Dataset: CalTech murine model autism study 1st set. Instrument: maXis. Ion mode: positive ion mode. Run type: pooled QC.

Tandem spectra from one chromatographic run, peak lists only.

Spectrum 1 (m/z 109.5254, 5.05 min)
• 77.9977; 12
• 87.0041; 100
• 90.9500; 13
• 96.0088; 53
• 99.0105; 13
• 100.9435; 10

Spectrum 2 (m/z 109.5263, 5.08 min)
• 78.0007; 35
• 82.9962; 19
• 86.0050; 20
• 87.0040; 100
• 99.0134; 11

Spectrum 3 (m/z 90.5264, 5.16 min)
• 79.0195; 13
• 87.0048; 100
• 88.0046; 11
• 88.0260; 9

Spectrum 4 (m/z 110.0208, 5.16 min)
• 77.9988; 15
• 86.0095; 18
• 86.0263; 15
• 87.0033; 100
• 96.0126; 55
• 97.0074; 8
• 98.0146; 20
• 99.0130; 36
• 100.0099; 19
• 106.0162; 24
• 110.0190; 46

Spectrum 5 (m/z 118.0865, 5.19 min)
• 98.9764; 25
• 118.0865; 100

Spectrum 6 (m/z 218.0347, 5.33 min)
• 134.0138; 22
• 134.9268; 22
• 134.9990; 40
• 140.0049; 28
• 144.9590; 35
• 155.0024; 38
• 159.0007; 42
• 161.9801; 24
• 176.0270; 35
• 177.0203; 100
• 177.0889; 28
• 180.9840; 24
• 182.0980; 26
• 186.9194; 41
• 186.9758; 33
• 191.0282; 46
• 195.0232; 48
• 212.9825; 35

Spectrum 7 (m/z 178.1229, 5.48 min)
• 74.9333; 6
• 99.9804; 6
• 113.9633; 10
• 116.9891; 6
• 119.0405; 8
• 120.0514; 8
• 130.9975; 7
• 137.0208; 9
• 144.0449; 11
• 145.0497; 7
• 151.0965; 9
• 158.9960; 7
• 159.9433; 7
• 178.1251; 100

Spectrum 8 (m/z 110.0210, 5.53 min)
• 77.9981; 13
• 87.0045; 100
• 93.0499; 13
• 96.0092; 31
• 98.0153; 21
• 99.0137; 49
• 100.0243; 7
• 106.0148; 8

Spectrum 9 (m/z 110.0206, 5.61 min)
• 78.0008; 37
• 87.0048; 93
• 96.0099; 100
• 99.0116; 53
• 99.0380; 27
• 110.0190; 33

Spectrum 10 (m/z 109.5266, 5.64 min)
• 86.0059; 14
• 87.0052; 100
• 95.0116; 12
• 96.0091; 31
• 99.9476; 19
• 104.0332; 11
• 107.0236; 17

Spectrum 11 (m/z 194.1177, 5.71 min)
• 121.9172; 3
• 129.9798; 3
• 131.0866; 4
• 132.9705; 3
• 135.0413; 11
• 146.9982; 4
• 157.0085; 6
• 158.0582; 4
• 158.9993; 7
• 161.0760; 3
• 167.0258; 9
• 170.0250; 5
• 172.0733; 5
• 174.9734; 3
• 174.9982; 5
• 181.0392; 5
• 182.0888; 4
• 194.1185; 100

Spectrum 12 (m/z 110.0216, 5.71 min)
• 87.0067; 100
• 95.0283; 15
• 96.0108; 20
• 98.0137; 37
• 99.0114; 23
• 100.9454; 11
• 110.0239; 15

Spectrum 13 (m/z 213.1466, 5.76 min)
• 105.0202; 11
• 126.9663; 10
• 129.9787; 10
• 130.0810; 14
• 130.9350; 16
• 131.0825; 15
• 131.9448; 18
• 132.9519; 9
• 137.0026; 10
• 147.1162; 14
• 149.9438; 16
• 167.0087; 10
• 172.9499; 17
• 179.1039; 12
• 191.9766; 6
• 201.0257; 11
• 210.1068; 28
• 213.1445; 100

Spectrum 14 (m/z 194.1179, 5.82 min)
• 116.9584; 6
• 123.0640; 7
• 128.0209; 12
• 131.0033; 9
• 133.0836; 8
• 135.0013; 7
• 135.0439; 64
• 136.0044; 9
• 136.0573; 10
• 139.0193; 5
• 150.9009; 7
• 154.9433; 8
• 166.9798; 7
• 168.9821; 9
• 175.0282; 9
• 177.9409; 9
• 182.0693; 7
• 194.1202; 100

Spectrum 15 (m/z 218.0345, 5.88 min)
• 80.9530; 75
• 84.9621; 97
• 98.9773; 66
• 114.9538; 91
• 139.9953; 88
• 146.9981; 97
• 160.9967; 59
• 167.0439; 91
• 170.9828; 69
• 175.1136; 81
• 177.0001; 84
• 177.0155; 75
• 178.9893; 72
• 194.9873; 72
• 195.0218; 72
• 196.9991; 100
• 211.0439; 62
• 215.0831; 97

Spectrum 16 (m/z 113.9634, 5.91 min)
• 83.0607; 10
• 90.9423; 6
• 93.9533; 9
• 100.9415; 7
• 105.0129; 12
• 111.0265; 14
• 113.9654; 100

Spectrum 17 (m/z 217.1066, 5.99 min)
• 95.0159; 8
• 120.9124; 9
• 127.0938; 12
• 129.0708; 13
• 130.9710; 9
• 140.0019; 9
• 142.0273; 11
• 146.9945; 11
• 157.9711; 11
• 158.0137; 10
• 165.0068; 12
• 173.9836; 14
• 176.0224; 13
• 176.9883; 13
• 192.0496; 11
• 192.9966; 20
• 215.0946; 10
• 217.1058; 100

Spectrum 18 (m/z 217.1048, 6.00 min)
• 128.9885; 7
• 131.0005; 7
• 133.1708; 7
• 147.9773; 6
• 151.9424; 23
• 154.9718; 7
• 158.0112; 15
• 174.9749; 16
• 176.0222; 7
• 177.0137; 5
• 195.0874; 13
• 198.0732; 11
• 199.0004; 10
• 212.9902; 5
• 217.1069; 100

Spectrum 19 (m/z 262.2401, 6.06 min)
• 80.9434; 8
• 98.9793; 10
• 131.9938; 10
• 141.0615; 8
• 153.0821; 5
• 161.0931; 8
• 162.9705; 13
• 179.0854; 7
• 203.1058; 13
• 224.0755; 10
• 230.0001; 10
• 237.0234; 9
• 249.0051; 9
• 262.2370; 100

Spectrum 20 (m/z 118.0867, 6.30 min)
• 98.9858; 10
• 118.0853; 100

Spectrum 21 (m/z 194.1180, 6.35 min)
• 81.0338; 6
• 107.0562; 5
• 110.9747; 5
• 117.9995; 5
• 135.0002; 6
• 135.0375; 5
• 135.0479; 8
• 137.0359; 5
• 137.0630; 10
• 143.0835; 4
• 149.0146; 5
• 152.9730; 4
• 163.1140; 5
• 170.9485; 5
• 175.0143; 5
• 177.0246; 4
• 180.0006; 6
• 194.1195; 100

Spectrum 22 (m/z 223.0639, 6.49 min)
• 117.0749; 7
• 140.0011; 11
• 141.9780; 8
• 141.9940; 7
• 158.0123; 6
• 159.9668; 13
• 162.9716; 7
• 166.9568; 9
• 177.0650; 9
• 191.0001; 6
• 194.9934; 6
• 199.0900; 7
• 205.1618; 6
• 207.0324; 29
• 208.0343; 7
• 209.0076; 8
• 213.0081; 9
• 223.0606; 100

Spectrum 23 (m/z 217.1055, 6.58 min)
• 133.9608; 5
• 150.9685; 6
• 151.9409; 7
• 163.1486; 8
• 166.9903; 6
• 173.9375; 4
• 173.9843; 18
• 175.9925; 7
• 176.0222; 14
• 181.0882; 7
• 186.0393; 8
• 193.1435; 6
• 200.1137; 13
• 201.0769; 6
• 208.1040; 8
• 211.9785; 4
• 217.1046; 100

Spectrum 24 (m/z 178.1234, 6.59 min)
• 98.9703; 5
• 118.9237; 6
• 119.0515; 19
• 120.9814; 6
• 131.0030; 6
• 143.0371; 5
• 146.9894; 4
• 155.0312; 4
• 158.9980; 6
• 167.0220; 8
• 169.2163; 4
• 178.1236; 100

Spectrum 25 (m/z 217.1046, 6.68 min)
• 84.9591; 13
• 98.9753; 15
• 140.9962; 14
• 143.0531; 10
• 155.9779; 14
• 158.0032; 11
• 165.0080; 11
• 173.9909; 12
• 177.0137; 11
• 183.9993; 10
• 187.0819; 11
• 191.0251; 11
• 192.9942; 13
• 194.9913; 14
• 195.0663; 14
• 195.9680; 10
• 202.9922; 14
• 217.1049; 100

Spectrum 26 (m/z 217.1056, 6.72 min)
• 80.9502; 7
• 97.9910; 10
• 116.9807; 10
• 151.9789; 11
• 157.0104; 10
• 158.0117; 7
• 160.0850; 14
• 170.9817; 11
• 174.9971; 18
• 177.0768; 9
• 192.9905; 14
• 193.0179; 20
• 194.9163; 9
• 194.9948; 9
• 195.0141; 12
• 198.1186; 10
• 207.0820; 12
• 217.1033; 100

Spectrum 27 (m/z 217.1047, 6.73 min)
• 98.9637; 13
• 129.0708; 9
• 134.9979; 10
• 146.9963; 8
• 151.9680; 11
• 164.9784; 9
• 165.0092; 10
• 170.9845; 8
• 177.0097; 16
• 184.0019; 10
• 187.0681; 9
• 187.1084; 13
• 193.0051; 8
• 195.0035; 8
• 206.0649; 14
• 209.9869; 15
• 211.9870; 8
• 217.1056; 100

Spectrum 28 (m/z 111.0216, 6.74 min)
• 81.9611; 14
• 82.9974; 14
• 87.0048; 100
• 88.0061; 49
• 96.0093; 28
• 97.0111; 20
• 99.0112; 11
• 99.0941; 7
• 100.0148; 14
• 100.0308; 15
• 111.0188; 13

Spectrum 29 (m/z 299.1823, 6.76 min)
• 99.9888; 9
• 135.0020; 9
• 173.0166; 8
• 189.9950; 14
• 191.0235; 10
• 196.9806; 8
• 214.9799; 13
• 224.9917; 8
• 233.0479; 8
• 236.9076; 8
• 237.0749; 11
• 238.9952; 9
• 241.1024; 10
• 256.9854; 9
• 267.9977; 10
• 280.2145; 8
• 281.0740; 8
• 299.1860; 100

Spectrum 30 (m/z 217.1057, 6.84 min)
• 113.9602; 6
• 126.0513; 4
• 133.9273; 8
• 133.9654; 9
• 139.9986; 6
• 145.0250; 12
• 157.9974; 10
• 173.0155; 10
• 173.9786; 8
• 176.9718; 7
• 177.0181; 15
• 191.9973; 7
• 193.1006; 10
• 195.0619; 5
• 196.1118; 7
• 200.9975; 8
• 207.8784; 6
• 217.1055; 100

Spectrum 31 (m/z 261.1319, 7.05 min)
• 153.0085; 100
• 178.9689; 66
• 192.9922; 90
• 196.9958; 93
• 197.9785; 68
• 205.0491; 95
• 219.0266; 71
• 220.1811; 54
• 222.0139; 61
• 222.9804; 51
• 236.9865; 61

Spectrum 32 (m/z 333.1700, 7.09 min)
• 128.9879; 7
• 145.9334; 8
• 168.9808; 8
• 171.0806; 8
• 193.0495; 9
• 193.9604; 10
• 196.1247; 7
• 211.0292; 11
• 218.0473; 7
• 228.8896; 6
• 228.9865; 8
• 272.9596; 7
• 282.9869; 9
• 290.1139; 7
• 314.0944; 9
• 323.2927; 7
• 331.1885; 13
• 333.1677; 100

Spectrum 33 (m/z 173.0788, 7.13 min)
• 125.0271; 13
• 126.9708; 10
• 128.0584; 6
• 131.9483; 10
• 149.0028; 9
• 153.0358; 14
• 154.9594; 15
• 173.0798; 100

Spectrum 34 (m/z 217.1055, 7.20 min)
• 140.0049; 6
• 147.0116; 10
• 149.0127; 8
• 149.1278; 10
• 150.9684; 5
• 156.9792; 7
• 158.0126; 7
• 165.0454; 9
• 174.0028; 13
• 174.9755; 11
• 176.9949; 6
• 192.9623; 6
• 193.9862; 12
• 202.0297; 9
• 207.0810; 10
• 213.0178; 7
• 217.1033; 100

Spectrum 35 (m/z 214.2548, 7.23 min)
• 84.9593; 6
• 123.1199; 12
• 124.9968; 12
• 131.9781; 9
• 132.9610; 8
• 143.9956; 6
• 149.9588; 11
• 150.9721; 8
• 167.0100; 8
• 170.0083; 7
• 178.0190; 10
• 189.9858; 16
• 191.9680; 8
• 192.0842; 9
• 196.1233; 7
• 196.9780; 6
• 209.9912; 9
• 214.2548; 100

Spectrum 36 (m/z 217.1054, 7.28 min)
• 131.9944; 10
• 132.9611; 11
• 133.9319; 19
• 135.9270; 9
• 137.9207; 10
• 138.9969; 11
• 148.0037; 14
• 152.9440; 9
• 156.9341; 8
• 165.0083; 10
• 174.9780; 13
• 176.0558; 9
• 176.9734; 8
• 181.0790; 11
• 184.0190; 12
• 200.0418; 9
• 209.0093; 13
• 217.1042; 100

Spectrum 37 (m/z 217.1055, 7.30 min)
• 101.9822; 8
• 115.9661; 13
• 117.0544; 8
• 135.0076; 7
• 148.9411; 8
• 151.9414; 21
• 153.9140; 10
• 153.9416; 10
• 154.9388; 8
• 158.0095; 18
• 161.0155; 10
• 177.0096; 12
• 178.9812; 9
• 192.9794; 9
• 192.9963; 14
• 195.0148; 7
• 206.0402; 7
• 217.1071; 100

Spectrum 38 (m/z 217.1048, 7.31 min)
• 123.0699; 6
• 131.0227; 9
• 133.9285; 11
• 134.8874; 10
• 135.9261; 14
• 147.0009; 8
• 158.0700; 7
• 165.0030; 8
• 165.0538; 8
• 174.9560; 11
• 188.0246; 8
• 189.0865; 9
• 191.9585; 7
• 195.0135; 7
• 201.1258; 6
• 202.0152; 7
• 213.0004; 9
• 217.1046; 100

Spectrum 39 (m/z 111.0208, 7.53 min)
• 78.0003; 47
• 87.0058; 43
• 88.0037; 100
• 88.0324; 35
• 88.1132; 24
• 96.0094; 26
• 97.0094; 39
• 98.0125; 28
• 99.9464; 35
• 100.0117; 47
• 105.0105; 23
• 106.0149; 46
• 109.0205; 30

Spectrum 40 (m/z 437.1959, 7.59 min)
• 130.8886; 9
• 132.9850; 8
• 256.9587; 11
• 257.9555; 9
• 258.9634; 11
• 262.0225; 12
• 275.0893; 13
• 284.9257; 10
• 335.1915; 10
• 348.0742; 11
• 348.9285; 12
• 353.9846; 12
• 363.9198; 12
• 388.9257; 8
• 389.8546; 8
• 411.8552; 12
• 435.2153; 16
• 437.1922; 100

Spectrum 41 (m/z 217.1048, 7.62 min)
• 84.0121; 10
• 121.0383; 10
• 132.9667; 6
• 133.9297; 9
• 135.9231; 11
• 148.0075; 7
• 151.9411; 17
• 155.9741; 8
• 156.0867; 8
• 169.9814; 6
• 173.0228; 8
• 174.9614; 13
• 176.9469; 9
• 189.9667; 8
• 193.0021; 8
• 193.0591; 9
• 195.0049; 6
• 217.1063; 100

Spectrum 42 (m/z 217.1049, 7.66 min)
• 82.9428; 6
• 83.0259; 5
• 116.9965; 5
• 126.0608; 7
• 133.9310; 11
• 133.9666; 5
• 134.9984; 5
• 140.0003; 5
• 151.9482; 4
• 160.0539; 4
• 169.9835; 4
• 174.9725; 7
• 176.9510; 4
• 176.9730; 11
• 193.0218; 9
• 197.9165; 4
• 210.9239; 5
• 217.1046; 100

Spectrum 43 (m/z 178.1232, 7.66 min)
• 112.9898; 9
• 117.0712; 9
• 125.9634; 5
• 135.0754; 7
• 135.9300; 7
• 137.9242; 7
• 140.9953; 5
• 144.0093; 7
• 160.0102; 5
• 163.9768; 7
• 170.9512; 6
• 178.1237; 100

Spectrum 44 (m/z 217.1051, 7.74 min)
• 91.0575; 8
• 115.9578; 10
• 120.9998; 9
• 132.9666; 12
• 134.9312; 7
• 134.9704; 8
• 139.9903; 9
• 159.0949; 11
• 166.0117; 9
• 174.9571; 21
• 176.9529; 13
• 177.0164; 8
• 181.1238; 10
• 193.0192; 16
• 194.1103; 8
• 194.9897; 11
• 205.0516; 13
• 217.1045; 100

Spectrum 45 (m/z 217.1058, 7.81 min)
• 131.9689; 9
• 133.9297; 14
• 139.9998; 8
• 149.1008; 9
• 150.9636; 7
• 152.0602; 10
• 153.0143; 11
• 160.0975; 9
• 174.9537; 7
• 175.9886; 7
• 176.0614; 10
• 178.0612; 9
• 191.0298; 9
• 192.9137; 7
• 192.9715; 18
• 196.0947; 10
• 212.9935; 8
• 217.1055; 100

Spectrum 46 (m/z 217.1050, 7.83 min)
• 98.9755; 10
• 100.9925; 10
• 112.0731; 9
• 133.9286; 14
• 134.8875; 8
• 151.9386; 8
• 152.9371; 9
• 153.9329; 11
• 158.0123; 14
• 174.9025; 9
• 174.9688; 6
• 175.0228; 9
• 175.9904; 7
• 176.0258; 9
• 182.0827; 12
• 206.9732; 7
• 210.9245; 10
• 217.1063; 100

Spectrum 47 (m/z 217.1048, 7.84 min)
• 133.0315; 8
• 133.9288; 11
• 135.9696; 8
• 148.0867; 8
• 169.0504; 8
• 175.0252; 9
• 176.0326; 8
• 176.9502; 13
• 177.1106; 7
• 181.1213; 8
• 185.0710; 9
• 192.9825; 10
• 193.0440; 8
• 193.9500; 11
• 194.9866; 23
• 199.0350; 8
• 199.1732; 8
• 217.1059; 100

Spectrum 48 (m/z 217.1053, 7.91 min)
• 118.0701; 5
• 130.0277; 5
• 133.9300; 12
• 133.9748; 8
• 135.9289; 8
• 149.0140; 5
• 150.9695; 5
• 172.9570; 5
• 174.9547; 11
• 175.9860; 7
• 176.0786; 5
• 177.0205; 7
• 185.9921; 7
• 191.9953; 5
• 192.9857; 10
• 196.9934; 5
• 211.0417; 5
• 217.1053; 100

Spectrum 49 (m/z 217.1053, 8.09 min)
• 97.9912; 7
• 98.9773; 16
• 112.9935; 7
• 114.9824; 8
• 135.9277; 19
• 151.9411; 11
• 152.9767; 6
• 157.0002; 8
• 158.0955; 7
• 170.0883; 8
• 174.9851; 12
• 177.8848; 8
• 195.0332; 9
• 207.0669; 8
• 208.1793; 6
• 211.0140; 6
• 211.9859; 7
• 217.1073; 100

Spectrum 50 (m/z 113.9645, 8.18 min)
• 89.9634; 10
• 90.0039; 15
• 90.9476; 25
• 99.0059; 15
• 100.9224; 10
• 102.9640; 16
• 108.0153; 15
• 108.9619; 8
• 111.0144; 11
• 113.9644; 100

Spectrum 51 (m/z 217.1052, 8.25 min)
• 124.0850; 6
• 131.0011; 4
• 133.9314; 14
• 134.9661; 4
• 135.9236; 14
• 152.9736; 4
• 153.9393; 8
• 159.0924; 4
• 173.9884; 6
• 174.9005; 4
• 174.9525; 4
• 176.9486; 5
• 176.9693; 5
• 177.0277; 4
• 185.0149; 3
• 192.9841; 8
• 205.0537; 4
• 217.1067; 100

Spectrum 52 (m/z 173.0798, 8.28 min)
• 90.9052; 11
• 90.9482; 12
• 97.9906; 8
• 122.0204; 10
• 125.9649; 24
• 131.9315; 14
• 131.9462; 14
• 133.9325; 9
• 134.9982; 9
• 139.9184; 9
• 149.9426; 23
• 149.9619; 15
• 150.0150; 20
• 150.9695; 12
• 155.9812; 19
• 158.0036; 19
• 169.9836; 10
• 173.0796; 100

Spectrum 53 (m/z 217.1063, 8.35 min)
• 95.0177; 14
• 116.9774; 11
• 135.9241; 25
• 151.9377; 13
• 158.0164; 16
• 159.0038; 13
• 174.9464; 9
• 174.9786; 10
• 177.0066; 8
• 192.9626; 13
• 193.0022; 13
• 194.9665; 11
• 194.9864; 10
• 198.0005; 18
• 210.9268; 11
• 212.8543; 10
• 217.1053; 100

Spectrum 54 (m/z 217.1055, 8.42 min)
• 133.9318; 9
• 133.9695; 5
• 134.8894; 7
• 134.9646; 10
• 135.9246; 8
• 140.0020; 8
• 149.0144; 8
• 149.9968; 7
• 162.9663; 9
• 172.0643; 9
• 174.9614; 7
• 175.9376; 11
• 185.1291; 11
• 192.9198; 12
• 192.9886; 6
• 193.9139; 7
• 198.9202; 5
• 217.1070; 100

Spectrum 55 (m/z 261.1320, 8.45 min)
• 100.9541; 4
• 131.0712; 6
• 147.0008; 6
• 183.9847; 6
• 190.9998; 7
• 195.0180; 10
• 200.9975; 5
• 219.1641; 5
• 220.1780; 6
• 231.0341; 6
• 236.8576; 7
• 239.0195; 8
• 244.1140; 11
• 247.9503; 8
• 253.8356; 7
• 254.9007; 6
• 259.2899; 8
• 261.1324; 100

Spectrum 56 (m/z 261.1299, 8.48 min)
• 80.9322; 69
• 131.9734; 63
• 135.0798; 60
• 143.0134; 77
• 144.8161; 60
• 146.9622; 71
• 147.0019; 91
• 154.9286; 74
• 159.0035; 63
• 196.0254; 94
• 201.0148; 57
• 222.8810; 63
• 235.9240; 69
• 236.9580; 100
• 239.9945; 89
• 243.1333; 71
• 258.9621; 60
• 259.2849; 60

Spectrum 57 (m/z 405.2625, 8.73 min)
• 199.1341; 7
• 200.9573; 7
• 225.0365; 7
• 233.1413; 7
• 239.9140; 8
• 248.0828; 7
• 256.8843; 8
• 262.9333; 7
• 306.9199; 7
• 311.8710; 7
• 329.1023; 6
• 338.9782; 7
• 362.8542; 8
• 366.8233; 9
• 371.8892; 6
• 374.7281; 7
• 382.3772; 7
• 405.2588; 100

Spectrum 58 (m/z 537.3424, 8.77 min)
• 87.0458; 9
• 132.0473; 8
• 161.0146; 8
• 177.0146; 8
• 189.0052; 11
• 293.3302; 9
• 295.8140; 7
• 327.9565; 12
• 331.1377; 7
• 386.2451; 8
• 388.1714; 7
• 397.2959; 9
• 401.6677; 8
• 420.8883; 8
• 456.5164; 8
• 459.4862; 8
• 514.9966; 8
• 537.3407; 100

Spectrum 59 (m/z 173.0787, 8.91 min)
• 102.9951; 9
• 104.9836; 8
• 117.0389; 6
• 132.9612; 6
• 133.9315; 12
• 135.9637; 7
• 149.0040; 7
• 149.9420; 8
• 149.9674; 8
• 150.9397; 9
• 153.9666; 9
• 160.9485; 6
• 173.0802; 100

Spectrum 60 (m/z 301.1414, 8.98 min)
• 162.9035; 7
• 179.0647; 7
• 213.0219; 9
• 215.9244; 8
• 235.0659; 10
• 235.9194; 8
• 242.8445; 8
• 252.0516; 7
• 258.2910; 7
• 259.9286; 7
• 261.0405; 8
• 281.9489; 12
• 285.9491; 8
• 286.8356; 6
• 294.9544; 16
• 299.1052; 7
• 299.2311; 8
• 301.1442; 100

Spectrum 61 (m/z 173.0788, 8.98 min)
• 92.9000; 8
• 131.9318; 16
• 133.9281; 7
• 133.9650; 7
• 141.8833; 8
• 149.9374; 20
• 153.9568; 11
• 155.9762; 8
• 170.1133; 4
• 173.0819; 100

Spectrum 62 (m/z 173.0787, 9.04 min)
• 110.9733; 5
• 116.0692; 9
• 125.9682; 10
• 128.1460; 11
• 129.9703; 5
• 130.0602; 17
• 131.9266; 17
• 133.9289; 10
• 145.9570; 9
• 149.9363; 10
• 150.9679; 11
• 154.9308; 9
• 154.9624; 10
• 155.9773; 19
• 167.9523; 7
• 173.0811; 100

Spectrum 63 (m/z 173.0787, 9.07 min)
• 102.9701; 9
• 130.0640; 16
• 131.9306; 26
• 131.9516; 18
• 132.9556; 20
• 133.9302; 10
• 138.0396; 11
• 140.9509; 9
• 147.0721; 10
• 149.9382; 17
• 149.9567; 9
• 154.9626; 9
• 156.8892; 9
• 156.9965; 11
• 167.1203; 5
• 168.0736; 12
• 173.0792; 100

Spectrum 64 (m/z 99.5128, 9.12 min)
• 77.9986; 42
• 79.0014; 38
• 87.0043; 72
• 88.0036; 100
• 88.0515; 33
• 89.0065; 29
• 96.0110; 36
• 97.0082; 51
• 98.0073; 36

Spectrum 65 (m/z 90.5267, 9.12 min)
• 77.9996; 6
• 79.0182; 10
• 82.9982; 15
• 83.9992; 14
• 87.0044; 100
• 88.0073; 13

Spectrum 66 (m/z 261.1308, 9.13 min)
• 109.9723; 8
• 116.9865; 6
• 125.1023; 9
• 141.1274; 5
• 147.9515; 8
• 150.9750; 7
• 157.8889; 10
• 158.8863; 13
• 175.9950; 8
• 184.8686; 7
• 197.0069; 9
• 197.9170; 5
• 206.9736; 9
• 230.1110; 6
• 244.9536; 10
• 256.9528; 7
• 259.2850; 4
• 261.1320; 100

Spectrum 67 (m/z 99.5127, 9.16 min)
• 79.0003; 6
• 79.0168; 11
• 87.0045; 100
• 88.0046; 10
• 89.0014; 14
• 93.0048; 12
• 96.0096; 49
• 97.0096; 47

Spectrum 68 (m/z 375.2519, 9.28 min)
• 80.9495; 7
• 97.1001; 7
• 179.0029; 6
• 227.9505; 7
• 251.7957; 10
• 274.8742; 5
• 295.2370; 7
• 306.9792; 8
• 312.1486; 8
• 315.0343; 7
• 332.1346; 9
• 353.7098; 12
• 353.8942; 7
• 355.2970; 12
• 368.7771; 8
• 373.1566; 10
• 373.2506; 5
• 375.2497; 100

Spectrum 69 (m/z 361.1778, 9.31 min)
• 170.9941; 8
• 177.0134; 8
• 201.9765; 8
• 214.9863; 6
• 234.8849; 9
• 242.8786; 6
• 292.8369; 8
• 297.2381; 8
• 300.2648; 8
• 314.9840; 10
• 320.9680; 8
• 333.1018; 8
• 334.8475; 7
• 338.9105; 6
• 353.8813; 7
• 359.2277; 12
• 359.2690; 7
• 361.1786; 100

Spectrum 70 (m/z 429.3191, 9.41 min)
• 204.9058; 8
• 205.1594; 7
• 216.1087; 7
• 228.9762; 7
• 272.9527; 7
• 276.1891; 9
• 284.8650; 7
• 286.1383; 7
• 295.9269; 8
• 316.9740; 13
• 344.8451; 9
• 353.9497; 8
• 367.6598; 8
• 372.9732; 10
• 393.8787; 14
• 426.8145; 13
• 427.3193; 7
• 429.3236; 100

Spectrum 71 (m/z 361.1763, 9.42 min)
• 89.0610; 49
• 115.9634; 42
• 122.1040; 57
• 162.8782; 49
• 171.1062; 58
• 185.0464; 49
• 189.9758; 45
• 192.9769; 40
• 195.1156; 49
• 219.8981; 40
• 220.9679; 42
• 235.9234; 53
• 276.9410; 100
• 300.0574; 58
• 311.9232; 47
• 319.9019; 43
• 337.9010; 42
• 347.7779; 68

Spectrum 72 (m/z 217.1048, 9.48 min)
• 98.9871; 5
• 115.9545; 5
• 133.9288; 10
• 135.9271; 7
• 148.0941; 5
• 151.9433; 9
• 152.8925; 7
• 157.9734; 8
• 174.9569; 8
• 175.9558; 6
• 176.9524; 8
• 182.9782; 4
• 195.0072; 5
• 198.0846; 6
• 200.1202; 5
• 203.0003; 6
• 212.9917; 5
• 217.1059; 100

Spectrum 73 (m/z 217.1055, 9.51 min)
• 76.9284; 4
• 100.9417; 4
• 115.9645; 10
• 135.9303; 7
• 151.9415; 5
• 153.9372; 5
• 169.9523; 5
• 174.8822; 5
• 174.9966; 10
• 180.1113; 5
• 192.9748; 11
• 194.9627; 4
• 197.0313; 5
• 197.9193; 5
• 202.1081; 6
• 207.9889; 6
• 209.9443; 7
• 217.1039; 100

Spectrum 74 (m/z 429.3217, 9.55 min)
• 224.8822; 8
• 249.0136; 9
• 264.2670; 8
• 265.0262; 7
• 270.1310; 7
• 304.1624; 8
• 311.2958; 12
• 315.2511; 7
• 334.9356; 7
• 347.8311; 12
• 378.2097; 8
• 380.1032; 9
• 382.8651; 8
• 408.2532; 10
• 409.3003; 7
• 412.9900; 8
• 422.3423; 7
• 429.3181; 100
